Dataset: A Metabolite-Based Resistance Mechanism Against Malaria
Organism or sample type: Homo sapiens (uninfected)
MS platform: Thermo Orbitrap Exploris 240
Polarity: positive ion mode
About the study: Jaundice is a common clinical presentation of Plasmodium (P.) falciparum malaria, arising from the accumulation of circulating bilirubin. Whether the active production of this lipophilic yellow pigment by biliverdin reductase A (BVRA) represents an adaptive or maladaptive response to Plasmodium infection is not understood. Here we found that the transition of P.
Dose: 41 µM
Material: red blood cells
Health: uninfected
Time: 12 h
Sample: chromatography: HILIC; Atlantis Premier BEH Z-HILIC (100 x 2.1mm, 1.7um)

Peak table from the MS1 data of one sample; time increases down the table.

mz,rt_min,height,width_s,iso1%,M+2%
893.1746,12.72,7.2e4,7,-,-
893.2341,12.73,8.6e4,7,-,-
188.1754,12.75,1.3e5,9,-,-
243.1574,12.80,2.1e5,9,27,-
841.5563,12.81,1.6e5,13,-,-
796.8950,12.81,1.2e5,8,-,-
799.3682,12.81,9.8e4,14,39,-
890.5290,12.83,1.6e5,7,-,-
890.8827,12.84,2.5e5,11,-,-
797.3700,12.84,1.1e5,4,-,-
147.1683,12.84,6.7e4,19,-,-
840.9444,12.84,6.3e4,8,-,-
167.0125,12.86,4.1e5,86,-,-
891.0591,12.86,1.5e5,7,-,-
843.4981,12.86,8.5e4,5,-,-
799.6330,12.86,6.3e4,10,-,-
890.6465,12.92,3.3e5,6,-,-
203.2227,12.92,9.6e4,9,-,-
797.5274,12.92,8.2e4,4,-,-
103.1228,12.92,7.9e4,188,-,-
757.1507,12.92,7.5e4,18,-,-
844.1108,12.92,6.5e4,4,-,-
399.1440,12.94,4.5e5,6,17,-
841.0553,12.94,1.6e5,5,-,-
890.4110,12.95,6.4e4,19,-,-
891.0000,12.97,1.9e5,9,-,-
100.1119,12.97,1.7e5,345,-,-
345.1052,12.97,6.8e4,6,-,-
797.4747,12.97,6.6e4,4,-,-
896.8216,13.01,7.1e4,10,-,-
841.6125,13.03,2.0e5,4,-,-
757.3510,13.03,1.8e5,7,-,-
90.0911,13.03,1.2e5,350,-,-
846.8332,13.03,1.1e5,6,-,-
846.6653,13.03,1.0e5,11,-,-
846.8880,13.03,8.7e4,15,-,-
393.3385,13.03,7.1e4,37,-,-
796.7365,13.03,6.9e4,6,-,-
896.7046,13.03,6.7e4,15,-,-
70.0650,13.04,2.6e5,7,-,-
